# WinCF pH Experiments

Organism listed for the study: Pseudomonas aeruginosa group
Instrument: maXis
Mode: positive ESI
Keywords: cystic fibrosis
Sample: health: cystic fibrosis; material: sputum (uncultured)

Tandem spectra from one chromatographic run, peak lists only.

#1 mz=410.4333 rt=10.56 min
main peaks, 20-100%: m/z 410.4355 242.2466
other peaks, 0-20%: m/z 158.1555 200.2036 186.1817 111.1179 408.4791 180.0240 109.1010 123.1151 189.0174 270.2697 313.3224 119.0925 284.2966 287.3105 149.1323 254.2281

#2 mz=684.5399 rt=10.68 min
main peaks, 20-100%: m/z 241.0710 239.0532 313.1306
other peaks, 0-20%: m/z 297.1353 197.0805 259.0789 221.0421 177.0565 257.0619 295.1152 169.0473 167.0823 187.0603 260.0900 56.0041 222.0501 177.1075 438.4993

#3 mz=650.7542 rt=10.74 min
main peaks, 20-100%: m/z 264.3127 282.3256
other peaks, 0-20%: m/z 265.3145 252.3097 632.7467 266.3216 253.3145 633.7436 283.3296

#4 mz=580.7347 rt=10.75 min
main peaks, 20-100%: m/z 284.3409 578.7542 580.7380 256.3092 521.6717 578.6285 285.3445 226.2859 117.1079 520.6637 249.3001 171.8700 538.6900 98.1194 282.9017 127.1297 327.3944 506.6557

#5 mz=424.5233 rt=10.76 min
main peaks, 20-100%: m/z 200.2337 256.3149
other peaks, 0-20%: m/z 228.2700 266.1232 172.2000 258.2692 175.1358 116.1316 101.0797 263.2094 201.2387 242.2856 186.2183 309.2275 422.5037 111.1414 117.1299 213.1451

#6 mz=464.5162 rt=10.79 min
main peaks, 20-100%: m/z 464.5171 424.4477
other peaks, 0-20%: m/z 462.5061 425.4514 242.2829 256.2686 249.0885 179.1824 405.2560 254.2785 125.0971 178.1277 244.2589 284.2933 308.2906 462.4950 214.2565 95.0847

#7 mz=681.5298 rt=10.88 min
main peaks, 20-100%: m/z 253.0692 607.3901 207.0656 264.2661 608.3978 551.3283 254.0743 235.0589 495.2590 171.1346
other peaks, 0-20%: m/z 663.4564 609.4076 181.0476 424.4490 209.0818 163.0757 309.1336 552.3388

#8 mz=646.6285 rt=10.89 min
main peaks, 20-100%: m/z 264.2678 646.6302 282.2795 124.0859
other peaks, 0-20%: m/z 252.2660 125.0754 247.2412 632.6390 283.1651 644.6191 280.2991 282.3099 120.9940 311.0717 135.1237 238.2694 198.2249 366.6660

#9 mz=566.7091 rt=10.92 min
main peaks, 20-100%: m/z 564.6034 564.6938 564.7325 520.6583 254.3183 264.3079 312.3698 270.3195 324.3684 281.3052 124.1028 127.0944 520.4125 421.1757 300.3518 321.3680 508.6708 297.3003

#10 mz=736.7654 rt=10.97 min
main peaks, 20-100%: m/z 184.1290 164.0552 607.5786
other peaks, 0-20%: m/z 663.6586 609.5768 495.4077 619.8729 512.7448 717.9431 254.0965 685.6448 356.2501 608.5816 221.2066 185.1322 269.3279 249.2961 696.6729

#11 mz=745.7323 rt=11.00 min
main peaks, 20-100%: m/z 184.1284 685.6460 663.6517 686.6436 605.7308 551.4981
other peaks, 0-20%: m/z 603.7138 687.6429 664.6550 607.5792 358.1290 560.6699 118.1200 704.6511 341.4062 164.0583 124.1232 133.1224

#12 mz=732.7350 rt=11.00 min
main peaks, 20-100%: m/z 184.1282 688.6558 687.6492 339.3919
other peaks, 0-20%: m/z 663.6571 551.4950 686.6490 689.7074 687.7917 195.0622 607.5705 664.6627 688.3428 689.6674 137.0225 608.5804 177.1698 672.0839

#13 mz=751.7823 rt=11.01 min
main peaks, 20-100%: m/z 685.6434 686.6495 663.6519 184.1284 552.5046 664.6519 495.4226 607.5778 177.1659 551.4920 608.5808
other peaks, 0-20%: m/z 748.2474 175.1432 371.3465 685.7233 510.7393 133.1247 496.4232

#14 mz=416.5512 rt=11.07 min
main peaks, 20-100%: m/z 215.8581 393.0502 178.0759 109.1324 118.1243 109.1095 369.3483 253.1533 308.2415 249.2242 148.1082 279.7290 316.3925 284.3465 317.2241 373.4171 372.3499 391.7939

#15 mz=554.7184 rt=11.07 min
main peaks, 20-100%: m/z 554.7216 311.3864 533.7245 313.3868 552.7413 516.6641 551.7988 494.6753 283.3495
other peaks, 0-20%: m/z 493.7044 95.1157 450.7072 133.1271 522.7484 139.0921 258.7510 551.5235 517.0717

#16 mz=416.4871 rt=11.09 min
main peaks, 20-100%: m/z 416.4876
other peaks, 0-20%: m/z 370.3272 120.1129 241.1429 109.1176 137.1177 116.0669 248.1387 353.7273 148.1095 265.2264 354.2285 232.1314 319.3490 218.1645 311.2306 163.1660 370.2775

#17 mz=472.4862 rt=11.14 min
main peaks, 20-100%: m/z 472.4887
other peaks, 0-20%: m/z 343.2291 145.1029 470.5360 162.9993 430.8660 133.0635 291.2257 215.2173 327.1917 411.4336 451.5110 114.0942 256.2894 403.3534 237.1689 258.3109 267.1809

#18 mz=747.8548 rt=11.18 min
main peaks, 20-100%: m/z 184.0735 747.8605 603.5232
other peaks, 0-20%: m/z 604.5413 185.0765 605.5590 688.6260 482.5207 677.5104 466.5343 604.5723 461.3700 494.5233 508.5817 689.6161 508.3875 592.4463 251.1456

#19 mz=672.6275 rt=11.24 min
main peaks, 20-100%: m/z 672.6256 150.1017 669.6285 613.4753
other peaks, 0-20%: m/z 185.0759 670.5768 111.1160 151.1556 226.9500 308.2313 152.1028 184.0699 131.0716 482.5479 190.1179 539.5938 609.6018 281.2475

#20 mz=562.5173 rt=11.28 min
main peaks, 20-100%: m/z 562.5181 282.3127
other peaks, 0-20%: m/z 560.5907 240.2617 438.4500 520.5780 254.2834 124.0838 195.1221 560.4409 480.4499 510.5815 427.2511 491.2764 270.3109 113.1302 343.3286 471.4602

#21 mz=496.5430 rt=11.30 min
main peaks, 20-100%: m/z 496.5434 494.5620
other peaks, 0-20%: m/z 268.3020 254.2833 240.2681 478.5305 282.3137 255.2831 272.2940 479.5323 493.5742 258.2797 140.1392 286.3120 244.2866 244.2617 186.1887 407.2427

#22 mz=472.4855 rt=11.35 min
main peaks, 20-100%: m/z 472.4863 469.5406
other peaks, 0-20%: m/z 340.3153 116.0701 469.3135 358.3625 252.2294 470.5417 403.0982 190.0851 395.0532 392.1980 425.3306 428.3614 427.3104 324.9915 452.5086 123.0822

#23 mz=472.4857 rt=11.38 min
main peaks, 20-100%: m/z 472.4839 469.5453
other peaks, 0-20%: m/z 189.1187 210.1933 149.1048 109.1031 470.5480 136.0841 254.2726 470.3183 280.3054 358.3245 372.1862 329.2082 342.2133 247.0503 349.3434 433.3906

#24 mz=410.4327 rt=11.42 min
main peaks, 20-100%: m/z 410.4309 158.1512 256.2554
other peaks, 0-20%: m/z 408.4253 218.1481 244.0682 130.0920 189.0659 214.2580 95.0862 188.1051 289.7405 255.1534 280.2809 214.2318 352.1562 384.7364 253.1032

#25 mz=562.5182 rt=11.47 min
main peaks, 20-100%: m/z 562.5190 282.3114 560.5804 559.3840
other peaks, 0-20%: m/z 284.2892 560.4240 520.5776 560.6174 268.2932 226.2676 242.2467 269.2616 125.0846 361.7983 152.0831 314.2733 235.2930 403.7961

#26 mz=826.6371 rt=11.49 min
main peaks, 20-100%: m/z 381.1518 325.0907 307.0800 285.0935 619.5261 437.2055 166.0972 382.1592 158.9665 233.0815 279.0843
other peaks, 0-20%: m/z 455.2244 261.0728 285.1382 327.0980 335.1422 822.8950 688.6107

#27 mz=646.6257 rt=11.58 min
main peaks, 20-100%: m/z 646.6302 264.2678 282.3189 630.7783 284.2899
other peaks, 0-20%: m/z 122.0259 237.2364 109.0762 643.6823 119.0884 419.3459 137.0599 124.0832 300.3293 289.1603 281.2787 282.2774 293.1729

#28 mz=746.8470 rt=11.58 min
main peaks, 20-100%: m/z 184.0724 466.5355 746.8496 744.8342 467.5428
other peaks, 0-20%: m/z 606.5605 510.5466 603.5314 605.5559 688.6255 604.5292 681.6946 743.8230 175.1556 263.0222 468.5373 155.1133 265.2513

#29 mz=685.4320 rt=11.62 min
main peaks, 20-100%: m/z 685.4385 619.5333 317.2067 318.2046 430.0830 282.9144 682.7145 147.1141 187.1559 403.4058 133.0866 125.0661 279.2685 619.3486 177.0153 153.1638 664.4454 493.5484

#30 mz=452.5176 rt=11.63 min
main peaks, 20-100%: m/z 452.5146
other peaks, 0-20%: m/z 226.2520 436.4915 254.2817 202.2148 201.0842 252.2769 347.4109 283.2756 97.1015 228.2284 228.2727 391.1832 262.1495 127.1106 142.1231 258.2799 394.4294

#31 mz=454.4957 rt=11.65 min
main peaks, 20-100%: m/z 452.4847 452.5170 454.4941
other peaks, 0-20%: m/z 256.2613 254.2806 228.2280 228.2590 143.0224 242.2830 436.4876 282.3457 187.0357 223.0973 452.2755 268.3061 147.9298 148.0459 151.1456

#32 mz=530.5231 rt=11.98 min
main peaks, 20-100%: m/z 528.5490 528.5048 436.4567 528.3541 313.8038 138.1038 527.5411
other peaks, 0-20%: m/z 268.2948 513.1586 110.0995 133.0836 166.0941 271.3156 152.0777 305.2430 310.9791 151.0914 476.4131

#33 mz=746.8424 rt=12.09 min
main peaks, 20-100%: m/z 184.0723 466.5327 746.8459 467.5312 603.5183 124.9988
other peaks, 0-20%: m/z 605.5515 604.5438 522.5910 435.2203 508.5462 392.4129 744.8209 267.2687 284.9093 353.1855 506.3596 409.3343

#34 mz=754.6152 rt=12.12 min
main peaks, 20-100%: m/z 253.0693 184.0729 271.0776
other peaks, 0-20%: m/z 146.9810 254.0713 255.0713 164.0053 467.5389 466.5254 181.0456 252.8255 61.0808 192.0434 154.9939 440.8993 752.8076 181.0725 573.4758

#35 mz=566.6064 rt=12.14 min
main peaks, 20-100%: m/z 282.3141 264.2658 283.3167 282.2761
other peaks, 0-20%: m/z 268.2989 510.5598 284.2920 256.2641 520.5828 240.2683 300.2883 254.2829 252.2699 508.5425 492.5465 285.2965 511.5615 521.5714

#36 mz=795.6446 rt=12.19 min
main peaks, 20-100%: m/z 508.5456 509.5450 523.6038
other peaks, 0-20%: m/z 184.0718 467.5250 164.0069 195.1025 511.3246 522.6063 492.5588 531.3298 433.1174 488.3548 725.5494 411.0827 290.2020 511.2213 745.2162

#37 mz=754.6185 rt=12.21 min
main peaks, 20-100%: m/z 253.0694 271.0800
other peaks, 0-20%: m/z 254.0742 184.0718 209.0790 181.0471 383.2043 207.0627 191.0671 235.0583 163.0765 210.0851 253.1131 255.0782 272.0841

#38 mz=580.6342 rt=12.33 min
main peaks, 20-100%: m/z 254.2817 282.3119 492.5440 493.5492
other peaks, 0-20%: m/z 283.3166 510.5564 580.6339 521.5847 255.2841 494.5593 284.2899 268.2963 284.3159 297.3327 298.3033 240.2665 198.2177 510.8681

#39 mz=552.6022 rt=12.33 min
main peaks, 20-100%: m/z 282.3128 254.2807 508.5403 550.6270 509.5428 552.6068
other peaks, 0-20%: m/z 226.2508 464.5167 492.5456 283.3192 264.2628 255.2846 268.2957 510.5551 310.3399 482.5255 532.5341 282.3548

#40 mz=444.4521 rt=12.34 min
main peaks, 20-100%: m/z 444.4514
other peaks, 0-20%: m/z 333.2037 150.1007 298.7449 164.1169 173.1269 136.0602 318.7202 307.0893 442.6988 125.1297 132.9550 150.0691 165.0987 405.1615 178.0523 312.2908 441.8920

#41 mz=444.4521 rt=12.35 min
main peaks, 20-100%: m/z 444.4538
other peaks, 0-20%: m/z 95.0880 169.0605 353.2496 147.1203 118.0876 192.1255 441.3698 166.0950 124.0846 389.3857 355.2062 439.5218 111.0420 385.1766 357.0029 397.2542 139.0348

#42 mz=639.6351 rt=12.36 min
main peaks, 20-100%: m/z 508.5386 264.2639 637.5381 282.3084 639.6398 259.0927
other peaks, 0-20%: m/z 110.1056 507.8578 130.0669 582.6059 273.2634 188.0830 478.5447 509.5420 522.5962 464.5329 510.5527 130.0918

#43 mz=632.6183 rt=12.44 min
main peaks, 20-100%: m/z 124.0874 123.0917
other peaks, 0-20%: m/z 264.2671 213.1859 282.2826 522.5944 125.0833 112.1319 164.0815 254.2875 389.3041 284.2990 265.2668 310.3379 629.5927 283.2640 531.5271 464.5349

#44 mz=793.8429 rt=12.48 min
main peaks, 20-100%: m/z 508.5432 509.5440 709.3857 510.5496 711.3839 710.3811 712.3844
other peaks, 0-20%: m/z 164.0087 184.0703 482.5246 466.5003 649.5156 522.5948 481.5432 710.5154 650.5201 218.9158 509.6624

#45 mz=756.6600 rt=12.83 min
main peaks, 20-100%: m/z 184.0986
other peaks, 0-20%: m/z 185.1129 522.6702 123.1393 710.6036 551.5722 697.5891 131.1198 302.3493 249.1333 387.9111 223.1619 161.1042 191.0588 356.4026 696.7122 177.1382 271.2374

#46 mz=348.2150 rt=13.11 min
main peaks, 20-100%: m/z 230.1399 148.0858
other peaks, 0-20%: m/z 231.1415 189.1116 166.0948 248.1534 230.0963 249.1484 332.1692 309.2075 165.1159 149.0880 124.9406 167.7952 107.0637 235.1122 147.0924 206.1374

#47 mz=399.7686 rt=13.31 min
main peaks, 20-100%: m/z 339.2180 337.2030 357.2296 338.2072 321.2082 184.0757 163.0160 340.2215 319.1936 331.2138
other peaks, 0-20%: m/z 313.2018 355.2141 370.2507 349.2216 255.9979 320.1939 344.2187 348.2381

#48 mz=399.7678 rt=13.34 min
main peaks, 20-100%: m/z 339.2195 337.2018 319.1923 371.2605 313.2007 357.2297 184.0693 163.0164 256.0038
other peaks, 0-20%: m/z 379.2452 321.2112 252.9363 264.2635 214.9121 362.7624 362.2549 162.9451 358.2253

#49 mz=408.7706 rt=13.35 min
main peaks, 20-100%: m/z 355.1910 335.1614 331.2155 264.2667 313.2130 338.1835 333.1552 294.1668 330.0345 345.2062 348.1831 379.2440 353.1764 295.1911 355.9160 319.1912 347.1784 230.8922
